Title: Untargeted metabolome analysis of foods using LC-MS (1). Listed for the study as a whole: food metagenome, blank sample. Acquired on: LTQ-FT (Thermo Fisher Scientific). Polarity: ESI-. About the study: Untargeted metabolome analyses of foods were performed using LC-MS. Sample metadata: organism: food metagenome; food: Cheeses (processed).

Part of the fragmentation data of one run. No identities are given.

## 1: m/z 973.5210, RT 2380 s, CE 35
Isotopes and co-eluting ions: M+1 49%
# MZ | RelativeIntensity
357.127 | 3
486.053 | 3
513.250 | 7
584.284 | 2
645.783 | 4
652.036 | 9
664.529 | 3
680.134 | 5
704.393 | 4
727.511 | 2
749.725 | 3
784.522 | 43
792.917 | 3
801.244 | 4
810.620 | 3
812.714 | 8
819.417 | 2
844.477 | 2
877.648 | 7
931.588 | 6
939.477 | 6
940.448 | 2
957.438 | 100

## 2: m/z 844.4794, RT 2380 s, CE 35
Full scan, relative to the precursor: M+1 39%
# MZ | RelativeIntensity
400.381 | 8
456.521 | 15
485.415 | 10
486.376 | 7
540.453 | 18
600.877 | 6
612.415 | 12
656.910 | 8
683.537 | 9
697.627 | 10
718.986 | 10
731.654 | 9
765.054 | 11
765.686 | 8
771.455 | 12
783.043 | 34
784.304 | 15
799.951 | 7
801.486 | 44
808.746 | 11
809.915 | 10
813.935 | 14
814.606 | 42
823.570 | 18
826.431 | 29
827.480 | 100
828.385 | 10
836.177 | 77

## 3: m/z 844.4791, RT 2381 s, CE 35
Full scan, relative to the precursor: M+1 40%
# MZ | RelativeIntensity
379.295 | 5
423.390 | 21
441.226 | 16
469.405 | 21
485.289 | 21
549.214 | 8
583.290 | 35
653.189 | 17
668.288 | 9
682.180 | 12
709.363 | 14
714.730 | 29
715.852 | 55
719.351 | 100
744.170 | 28
746.405 | 19
750.031 | 9
764.446 | 7
770.387 | 21
781.426 | 30
783.737 | 8
799.586 | 8
809.532 | 29
813.981 | 12
814.672 | 13
820.058 | 10
826.359 | 78
827.620 | 6

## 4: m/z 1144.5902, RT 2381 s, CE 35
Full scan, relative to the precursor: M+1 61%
# MZ | RelativeIntensity
597.044 | 9
755.500 | 12
756.685 | 8
767.949 | 8
772.365 | 8
802.176 | 10
854.561 | 14
855.490 | 8
883.806 | 20
884.406 | 24
919.633 | 7
971.985 | 9
985.443 | 25
997.582 | 7
1003.297 | 7
1016.475 | 17
1045.729 | 19
1046.689 | 8
1062.919 | 23
1064.159 | 27
1079.608 | 35
1080.664 | 45
1081.565 | 39
1113.813 | 8
1126.543 | 100
1127.572 | 81
1128.655 | 17
1129.612 | 10

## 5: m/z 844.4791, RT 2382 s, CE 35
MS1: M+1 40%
# MZ | RelativeIntensity
340.271 | 6
370.362 | 6
456.263 | 7
468.231 | 20
469.268 | 8
486.392 | 18
530.314 | 7
602.593 | 6
702.447 | 6
713.553 | 9
715.611 | 8
719.401 | 8
729.637 | 6
746.480 | 5
747.505 | 11
765.363 | 15
782.707 | 8
784.409 | 22
785.650 | 13
800.480 | 13
801.539 | 27
803.243 | 5
805.477 | 6
814.275 | 17
826.268 | 34
827.384 | 100
828.104 | 11
836.295 | 34

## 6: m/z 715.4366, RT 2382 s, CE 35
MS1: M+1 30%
# MZ | RelativeIntensity
357.206 | 94
502.383 | 28
564.242 | 9
586.327 | 17
600.488 | 11
616.992 | 27
671.630 | 35
696.252 | 17
697.455 | 100
698.616 | 23

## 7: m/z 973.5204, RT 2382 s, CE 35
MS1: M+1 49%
# MZ | RelativeIntensity
382.229 | 4
473.469 | 5
486.504 | 26
487.329 | 18
488.745 | 13
611.401 | 20
612.381 | 9
619.317 | 12
624.676 | 3
704.513 | 52
782.373 | 4
784.548 | 60
792.326 | 5
802.467 | 9
811.629 | 17
813.522 | 16
842.204 | 6
855.433 | 7
877.664 | 8
895.747 | 3
931.491 | 20
935.157 | 4
939.355 | 10
940.379 | 13
953.533 | 19
957.004 | 40
957.613 | 100
958.564 | 10

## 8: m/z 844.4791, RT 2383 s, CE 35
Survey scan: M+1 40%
# MZ | RelativeIntensity
292.177 | 8
399.408 | 9
511.545 | 8
597.164 | 12
598.429 | 13
599.813 | 9
613.209 | 28
615.034 | 15
653.557 | 19
674.492 | 8
697.587 | 17
711.825 | 40
715.747 | 9
716.532 | 17
734.634 | 10
746.410 | 35
780.174 | 10
790.707 | 10
795.330 | 12
800.552 | 63
805.065 | 13
805.906 | 17
809.583 | 8
812.569 | 9
814.021 | 100
822.984 | 19
826.474 | 82
835.877 | 48

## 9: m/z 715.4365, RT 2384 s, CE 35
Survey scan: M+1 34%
# MZ | RelativeIntensity
229.015 | 8
233.265 | 10
323.014 | 20
357.394 | 100
484.204 | 17
581.039 | 4
586.577 | 29
671.170 | 65
696.396 | 31
697.169 | 4
698.631 | 15

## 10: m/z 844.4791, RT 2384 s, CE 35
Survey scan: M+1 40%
# MZ | RelativeIntensity
449.006 | 4
471.299 | 4
485.147 | 5
486.238 | 43
539.153 | 5
583.639 | 8
612.388 | 10
630.322 | 5
704.005 | 4
711.123 | 4
715.449 | 12
716.345 | 8
719.564 | 19
728.618 | 7
735.804 | 5
747.612 | 4
765.292 | 10
781.813 | 5
783.315 | 10
784.468 | 12
801.404 | 26
805.742 | 9
814.137 | 18
822.902 | 6
826.570 | 25
827.296 | 100
828.374 | 23
836.520 | 24

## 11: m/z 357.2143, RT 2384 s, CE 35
# MZ | RelativeIntensity
130.001 | 5
140.035 | 3
209.194 | 3
226.111 | 9
243.179 | 23
323.211 | 100
340.213 | 99

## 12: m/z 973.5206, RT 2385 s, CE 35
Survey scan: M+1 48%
# MZ | RelativeIntensity
325.037 | 2
371.299 | 2
486.345 | 3
487.486 | 6
488.362 | 2
512.531 | 4
541.483 | 4
573.603 | 5
607.609 | 2
612.501 | 3
697.396 | 2
710.558 | 11
784.396 | 18
801.727 | 2
802.364 | 4
813.666 | 7
828.378 | 3
851.164 | 10
855.818 | 2
885.639 | 6
887.387 | 4
895.667 | 3
921.430 | 2
925.962 | 3
931.606 | 21
935.048 | 3
957.521 | 100
958.408 | 5

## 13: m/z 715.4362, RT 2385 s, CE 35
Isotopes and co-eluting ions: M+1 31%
# MZ | RelativeIntensity
323.011 | 9
340.187 | 4
342.146 | 3
357.321 | 100
468.335 | 3
586.402 | 3
671.359 | 10
679.782 | 5
680.622 | 3
697.352 | 41
698.476 | 14

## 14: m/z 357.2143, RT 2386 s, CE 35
# MZ | RelativeIntensity
130.005 | 4
140.061 | 3
209.194 | 3
225.994 | 13
243.193 | 21
323.280 | 96
340.191 | 100

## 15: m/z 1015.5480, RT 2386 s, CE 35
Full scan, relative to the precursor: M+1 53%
# MZ | RelativeIntensity
312.370 | 3
352.192 | 2
613.643 | 3
614.592 | 9
647.780 | 3
674.768 | 3
773.219 | 2
796.636 | 3
841.745 | 5
846.082 | 5
853.560 | 3
860.520 | 3
868.627 | 4
891.560 | 3
896.010 | 3
935.516 | 9
949.812 | 2
952.411 | 4
953.538 | 27
957.464 | 2
962.581 | 4
970.644 | 38
971.606 | 100
974.809 | 3
979.291 | 5
985.452 | 3
996.533 | 18
997.591 | 37

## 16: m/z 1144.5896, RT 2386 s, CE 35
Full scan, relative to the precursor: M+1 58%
# MZ | RelativeIntensity
805.564 | 13
821.414 | 10
885.343 | 10
898.509 | 8
946.617 | 9
971.302 | 7
1000.866 | 13
1010.308 | 14
1032.621 | 15
1038.289 | 9
1038.899 | 7
1042.494 | 10
1048.601 | 50
1062.711 | 17
1066.632 | 11
1067.733 | 9
1079.816 | 20
1080.788 | 33
1082.541 | 35
1101.619 | 15
1102.373 | 11
1106.067 | 34
1106.743 | 60
1110.776 | 12
1111.509 | 15
1124.329 | 9
1127.469 | 25
1128.595 | 100

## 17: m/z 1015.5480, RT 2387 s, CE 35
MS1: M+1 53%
# MZ | RelativeIntensity
445.206 | 2
523.796 | 5
528.518 | 4
612.045 | 4
613.987 | 16
639.507 | 4
653.324 | 3
657.685 | 3
695.519 | 5
723.516 | 11
726.394 | 5
777.165 | 4
781.602 | 5
826.334 | 6
854.282 | 10
854.899 | 5
887.783 | 5
918.539 | 4
926.455 | 7
942.462 | 4
954.148 | 19
954.823 | 16
967.775 | 4
971.612 | 6
972.519 | 100
995.074 | 4
998.496 | 90
999.688 | 8

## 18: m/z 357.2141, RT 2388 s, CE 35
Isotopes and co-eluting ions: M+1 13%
# MZ | RelativeIntensity
130.113 | 3
182.150 | 2
209.087 | 3
226.179 | 10
243.260 | 21
323.196 | 100
340.230 | 100

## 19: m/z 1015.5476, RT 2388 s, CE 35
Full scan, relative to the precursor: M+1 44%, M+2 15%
# MZ | RelativeIntensity
362.106 | 4
469.485 | 3
696.405 | 4
754.559 | 6
773.667 | 7
801.385 | 4
825.760 | 4
853.105 | 4
853.706 | 8
868.397 | 5
869.332 | 8
884.859 | 3
886.512 | 6
895.473 | 3
918.497 | 2
925.422 | 6
927.602 | 3
935.376 | 3
952.370 | 8
953.576 | 48
970.709 | 57
971.523 | 100
983.851 | 3
993.324 | 5
995.116 | 5
996.584 | 24
997.584 | 99
998.564 | 2

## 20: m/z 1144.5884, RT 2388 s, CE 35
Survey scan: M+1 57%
# MZ | RelativeIntensity
487.451 | 13
522.410 | 17
595.593 | 9
657.573 | 20
718.434 | 56
771.632 | 12
819.513 | 8
885.432 | 28
901.359 | 18
933.630 | 30
944.862 | 9
956.856 | 9
972.501 | 14
998.506 | 11
1000.843 | 20
1014.605 | 21
1048.474 | 53
1051.053 | 28
1081.505 | 22
1082.677 | 24
1089.414 | 11
1097.291 | 68
1102.754 | 32
1105.893 | 61
1123.118 | 12
1127.607 | 19
1128.561 | 100
1129.402 | 31

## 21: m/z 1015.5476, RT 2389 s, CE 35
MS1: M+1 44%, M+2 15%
# MZ | RelativeIntensity
601.541 | 3
614.347 | 2
654.648 | 4
673.293 | 4
769.731 | 3
770.885 | 3
774.165 | 5
782.557 | 5
799.061 | 8
825.248 | 3
826.586 | 8
854.491 | 8
868.620 | 3
883.772 | 2
888.765 | 5
923.791 | 13
928.233 | 4
936.967 | 2
953.954 | 7
954.658 | 19
971.260 | 15
972.363 | 100
973.146 | 5
980.717 | 5
995.054 | 5
997.446 | 5
998.422 | 37
999.578 | 5

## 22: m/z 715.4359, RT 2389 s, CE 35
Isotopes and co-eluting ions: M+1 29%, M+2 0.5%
# MZ | RelativeIntensity
206.088 | 4
323.119 | 8
324.087 | 3
340.280 | 10
341.336 | 9
357.306 | 100
358.314 | 81
366.279 | 5
468.473 | 11
526.621 | 3
566.084 | 3
567.162 | 5
570.298 | 2
584.535 | 5
630.331 | 4
655.406 | 9
671.310 | 6
672.165 | 5
681.441 | 19
689.539 | 3
698.456 | 84
699.415 | 5
707.539 | 4

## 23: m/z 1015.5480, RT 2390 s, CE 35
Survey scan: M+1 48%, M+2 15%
# MZ | RelativeIntensity
614.409 | 9
643.486 | 3
711.443 | 3
780.561 | 4
853.686 | 6
861.539 | 3
868.521 | 5
869.418 | 3
927.376 | 4
930.153 | 3
935.583 | 2
953.475 | 28
970.454 | 15
971.609 | 100
979.761 | 2
985.173 | 2
996.448 | 11
997.499 | 39

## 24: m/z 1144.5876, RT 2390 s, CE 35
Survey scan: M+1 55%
# MZ | RelativeIntensity
466.366 | 6
596.873 | 5
658.653 | 9
660.489 | 7
700.502 | 12
712.635 | 8
719.660 | 5
772.523 | 12
822.434 | 18
842.241 | 23
852.658 | 10
886.547 | 6
999.424 | 19
1009.648 | 24
1014.674 | 8
1018.766 | 6
1047.707 | 5
1048.403 | 20
1064.643 | 11
1081.636 | 44
1082.462 | 14
1085.821 | 6
1102.852 | 30
1106.424 | 81
1107.340 | 7
1110.808 | 5
1128.231 | 100
1129.023 | 20

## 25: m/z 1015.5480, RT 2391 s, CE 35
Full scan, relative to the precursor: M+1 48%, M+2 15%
# MZ | RelativeIntensity
413.265 | 2
560.309 | 4
594.366 | 4
614.364 | 2
615.655 | 6
654.496 | 2
751.539 | 10
800.098 | 2
854.552 | 8
870.246 | 5
895.435 | 3
896.606 | 4
901.655 | 3
910.148 | 3
926.721 | 3
936.101 | 2
936.747 | 5
954.396 | 29
972.402 | 100
976.111 | 4
977.944 | 3
980.441 | 3
998.648 | 44
999.595 | 8

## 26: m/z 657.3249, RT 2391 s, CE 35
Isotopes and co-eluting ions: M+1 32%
# MZ | RelativeIntensity
243.187 | 6
244.173 | 3
248.235 | 3
249.135 | 3
266.131 | 13
267.183 | 9
413.315 | 10
414.303 | 21
415.387 | 5
431.434 | 3
487.374 | 4
488.414 | 10
510.368 | 2
511.410 | 6
528.474 | 34
529.388 | 100
530.418 | 38
595.578 | 2
596.346 | 9
597.507 | 7
614.448 | 13
615.504 | 5
640.315 | 62
641.364 | 28

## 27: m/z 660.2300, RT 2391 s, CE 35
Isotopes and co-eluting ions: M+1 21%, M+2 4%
# MZ | RelativeIntensity
333.228 | 2
374.304 | 48
415.356 | 4
488.408 | 2
495.298 | 3
500.235 | 5
518.407 | 40
528.404 | 3
529.393 | 7
530.406 | 21
531.392 | 5
544.291 | 4
562.362 | 100
597.493 | 3
615.391 | 3
616.401 | 4
641.343 | 13
642.225 | 7

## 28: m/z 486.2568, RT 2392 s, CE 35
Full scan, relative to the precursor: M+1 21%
# MZ | RelativeIntensity
224.099 | 2
323.256 | 9
337.243 | 3
340.265 | 11
355.260 | 2
450.282 | 2
468.323 | 100
469.317 | 4

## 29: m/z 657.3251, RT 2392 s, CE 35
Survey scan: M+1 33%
# MZ | RelativeIntensity
243.111 | 7
248.162 | 4
266.269 | 11
395.314 | 3
413.280 | 20
443.449 | 3
487.326 | 8
510.280 | 5
528.414 | 100
595.385 | 11
613.390 | 17
639.362 | 35

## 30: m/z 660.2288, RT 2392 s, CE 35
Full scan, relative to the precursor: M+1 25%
# MZ | RelativeIntensity
266.197 | 2
333.254 | 3
374.347 | 51
415.412 | 3
474.424 | 2
495.305 | 2
500.227 | 8
518.403 | 42
528.312 | 3
529.452 | 8
530.380 | 19
531.353 | 3
544.323 | 4
562.320 | 100
597.370 | 2
615.470 | 4
616.330 | 4
641.390 | 14
642.375 | 8

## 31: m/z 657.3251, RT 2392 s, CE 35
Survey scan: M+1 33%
# MZ | RelativeIntensity
243.088 | 6
244.176 | 3
248.152 | 3
266.144 | 13
267.246 | 9
413.288 | 10
414.285 | 19
415.416 | 7
431.383 | 2
487.420 | 3
488.385 | 7
489.423 | 4
511.451 | 4
528.451 | 19
529.405 | 100
530.363 | 40
596.361 | 9
597.502 | 3
614.335 | 11
615.506 | 7
639.780 | 5
640.383 | 40
641.431 | 20

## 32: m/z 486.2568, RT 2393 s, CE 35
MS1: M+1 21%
# MZ | RelativeIntensity
323.275 | 2
324.263 | 6
325.243 | 3
340.342 | 4
341.313 | 9
342.292 | 4
356.332 | 2
451.354 | 3
452.249 | 3
469.303 | 100
470.305 | 61
471.287 | 5

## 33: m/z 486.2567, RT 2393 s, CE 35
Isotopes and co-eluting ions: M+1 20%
# MZ | RelativeIntensity
209.119 | 2
224.142 | 3
323.136 | 9
337.222 | 3
340.328 | 12
355.295 | 2
450.307 | 3
468.319 | 100
469.267 | 4

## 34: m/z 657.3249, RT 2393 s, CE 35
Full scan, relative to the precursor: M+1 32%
# MZ | RelativeIntensity
243.139 | 7
248.232 | 3
266.198 | 14
395.365 | 2
413.325 | 21
443.345 | 2
487.450 | 6
510.302 | 5
528.344 | 100
595.451 | 12
613.425 | 15
639.380 | 38

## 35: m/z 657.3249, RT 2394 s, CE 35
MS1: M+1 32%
# MZ | RelativeIntensity
243.152 | 8
244.173 | 4
248.188 | 4
266.173 | 15
267.282 | 8
268.234 | 2
413.307 | 12
414.323 | 20
415.395 | 7
431.361 | 3
432.377 | 3
487.316 | 3
488.320 | 7
489.350 | 4
511.332 | 5
528.526 | 31
529.386 | 100
530.457 | 42
595.808 | 3
596.548 | 12
597.454 | 4
614.465 | 11
615.411 | 8
640.312 | 54
641.321 | 20

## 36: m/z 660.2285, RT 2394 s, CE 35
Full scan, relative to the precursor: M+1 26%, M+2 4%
# MZ | RelativeIntensity
267.194 | 2
333.279 | 4
374.230 | 52
415.448 | 3
489.466 | 3
495.239 | 3
500.260 | 9
518.398 | 42
528.300 | 5
529.298 | 9
530.365 | 21
531.328 | 4
544.373 | 3
562.292 | 100
615.472 | 5
616.384 | 3
641.327 | 17
642.361 | 8

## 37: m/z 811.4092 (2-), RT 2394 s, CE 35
# MZ | RelativeIntensity
397.206 | 3
469.318 | 5
576.475 | 5
603.504 | 8
631.716 | 3
640.620 | 6
659.979 | 9
669.105 | 4
715.698 | 6
724.529 | 40
725.191 | 9
729.042 | 7
729.806 | 11
738.288 | 52
739.095 | 10
747.149 | 61
781.533 | 3
784.904 | 4
785.539 | 4
790.729 | 16
794.107 | 100
802.800 | 10
1078.563 | 10
1079.489 | 3
1118.619 | 3
1135.570 | 11
1136.646 | 5
1207.519 | 7

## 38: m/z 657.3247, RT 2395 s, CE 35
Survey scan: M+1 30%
# MZ | RelativeIntensity
243.155 | 8
248.163 | 5
266.252 | 13
395.304 | 4
413.285 | 25
430.268 | 2
431.328 | 2
443.269 | 2
487.272 | 6
510.363 | 7
528.345 | 100
595.449 | 11
613.390 | 17
639.371 | 42

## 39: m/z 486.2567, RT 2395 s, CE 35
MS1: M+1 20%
# MZ | RelativeIntensity
209.144 | 2
224.129 | 2
323.329 | 9
337.299 | 3
340.258 | 11
355.297 | 3
450.345 | 3
468.306 | 100
469.314 | 5

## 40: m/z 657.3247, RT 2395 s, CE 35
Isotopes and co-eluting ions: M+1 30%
# MZ | RelativeIntensity
243.103 | 10
248.127 | 3
266.248 | 14
267.228 | 3
413.298 | 22
414.399 | 7
487.341 | 9
488.404 | 2
510.352 | 4
511.316 | 2
528.327 | 100
529.434 | 36
595.350 | 10
596.424 | 5
613.484 | 10
614.489 | 5
639.369 | 47
640.318 | 15

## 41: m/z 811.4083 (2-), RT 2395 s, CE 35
# MZ | RelativeIntensity
469.301 | 6
567.574 | 5
603.512 | 8
631.370 | 5
640.492 | 7
641.212 | 4
660.120 | 9
669.092 | 7
715.769 | 9
716.678 | 6
724.595 | 65
729.611 | 14
738.271 | 48
739.073 | 14
747.187 | 71
780.480 | 6
781.384 | 10
785.143 | 8
790.364 | 15
791.044 | 10
793.575 | 23
794.259 | 100
802.773 | 6
1078.588 | 14
1096.663 | 5
1135.500 | 18
1136.554 | 5
1207.589 | 12

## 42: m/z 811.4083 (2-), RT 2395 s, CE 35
# MZ | RelativeIntensity
469.494 | 9
567.645 | 6
603.407 | 13
641.234 | 7
660.184 | 18
669.056 | 8
715.758 | 12
724.455 | 37
725.109 | 36
729.336 | 14
730.030 | 8
733.777 | 9
738.275 | 64
739.100 | 24
747.238 | 100
748.034 | 6
781.225 | 14
782.003 | 8
790.641 | 31
793.915 | 85
794.602 | 74
802.844 | 25
1078.557 | 13
1079.488 | 7
1135.547 | 12
1136.742 | 8
1207.561 | 7
1208.498 | 6

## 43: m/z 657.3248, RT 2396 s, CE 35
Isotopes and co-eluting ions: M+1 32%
# MZ | RelativeIntensity
243.194 | 8
248.219 | 5
266.172 | 15
413.330 | 23
414.346 | 7
430.349 | 3
487.289 | 9
510.299 | 5
528.352 | 100
529.396 | 27
595.334 | 11
596.367 | 5
613.433 | 11
614.491 | 5
639.340 | 44
640.434 | 14

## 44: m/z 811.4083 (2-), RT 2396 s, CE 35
# MZ | RelativeIntensity
469.402 | 8
539.037 | 7
575.913 | 5
603.417 | 10
631.713 | 7
640.613 | 10
659.998 | 10
715.725 | 12
716.624 | 6
724.622 | 73
725.993 | 5
729.396 | 19
730.032 | 7
738.317 | 99
739.082 | 6
747.090 | 94
781.367 | 11
784.862 | 7
790.669 | 26
793.865 | 100
794.537 | 62
802.681 | 12
1078.567 | 19
1079.576 | 8
1135.653 | 18
1136.734 | 6
1207.578 | 14
1208.635 | 6

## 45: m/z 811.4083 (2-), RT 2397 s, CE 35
# MZ | RelativeIntensity
469.406 | 8
576.112 | 7
603.523 | 16
640.415 | 9
660.089 | 16
669.220 | 9
715.746 | 12
724.447 | 53
725.077 | 35
729.568 | 29
733.601 | 6
738.317 | 77
739.106 | 24
746.961 | 65
747.679 | 51
781.588 | 10
785.212 | 12
789.924 | 8
790.697 | 18
793.882 | 100
794.610 | 81
802.803 | 23
1078.553 | 17
1079.582 | 7
1135.607 | 14
1136.722 | 8
1207.506 | 10
1208.699 | 7

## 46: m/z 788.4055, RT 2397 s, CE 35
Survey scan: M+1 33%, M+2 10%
# MZ | RelativeIntensity
356.343 | 5
542.369 | 5
553.548 | 3
597.346 | 9
615.476 | 6
640.706 | 3
641.444 | 16
658.420 | 2
659.446 | 14
682.505 | 2
700.438 | 10
726.418 | 22
744.428 | 100
752.574 | 2
769.707 | 11
770.480 | 65

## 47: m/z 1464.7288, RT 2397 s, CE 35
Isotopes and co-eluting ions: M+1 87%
# MZ | RelativeIntensity
509.314 | 3
517.487 | 5
522.327 | 4
539.499 | 7
556.447 | 3
656.493 | 3
657.485 | 5
674.404 | 6
693.404 | 4
787.427 | 5
873.484 | 2
903.513 | 7
906.382 | 3
907.333 | 5
924.476 | 66
1021.520 | 7
1027.698 | 3
1038.434 | 4
1039.487 | 3
1057.455 | 7
1078.594 | 7
1416.634 | 13
1417.638 | 2
1429.588 | 4
1434.720 | 100
1446.661 | 64
1447.621 | 19

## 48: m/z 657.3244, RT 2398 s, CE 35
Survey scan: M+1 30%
# MZ | RelativeIntensity
243.137 | 9
248.133 | 5
266.165 | 15
267.179 | 4
395.306 | 2
413.282 | 23
414.250 | 9
431.370 | 3
443.367 | 3
487.330 | 8
488.443 | 3
510.355 | 5
528.327 | 100
529.418 | 45
595.316 | 10
596.369 | 6
613.541 | 9
614.351 | 6
639.337 | 49
640.317 | 20

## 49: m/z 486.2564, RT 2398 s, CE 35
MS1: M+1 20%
# MZ | RelativeIntensity
209.138 | 2
224.104 | 3
323.249 | 8
324.340 | 3
337.217 | 3
340.301 | 11
341.309 | 5
355.236 | 3
450.332 | 2
451.340 | 3
468.333 | 100
469.288 | 53
470.328 | 3

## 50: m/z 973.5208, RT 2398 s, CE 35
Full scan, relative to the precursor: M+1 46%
# MZ | RelativeIntensity
421.157 | 12
485.544 | 9
573.284 | 6
577.915 | 12
605.437 | 7
646.454 | 28
669.169 | 8
714.458 | 19
728.368 | 36
740.386 | 10
745.706 | 12
811.609 | 12
817.492 | 19
826.102 | 32
836.325 | 45
858.605 | 27
893.085 | 16
901.449 | 9
902.154 | 27
902.773 | 16
909.596 | 71
930.239 | 9
931.497 | 11
938.162 | 25
941.474 | 17
955.231 | 75
956.024 | 100
956.760 | 43

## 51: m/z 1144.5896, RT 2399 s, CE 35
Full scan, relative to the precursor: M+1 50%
# MZ | RelativeIntensity
642.531 | 8
729.360 | 8
756.461 | 6
802.345 | 6
819.674 | 9
820.463 | 10
839.738 | 6
865.240 | 8
883.527 | 10
884.436 | 27
895.568 | 6
918.468 | 10
931.642 | 16
948.802 | 13
970.124 | 12
1029.819 | 16
1046.319 | 42
1062.571 | 6
1063.541 | 35
1064.833 | 12
1079.472 | 35
1080.552 | 50
1099.612 | 7
1107.624 | 7
1108.331 | 7
1125.569 | 52
1126.591 | 100
1127.589 | 12
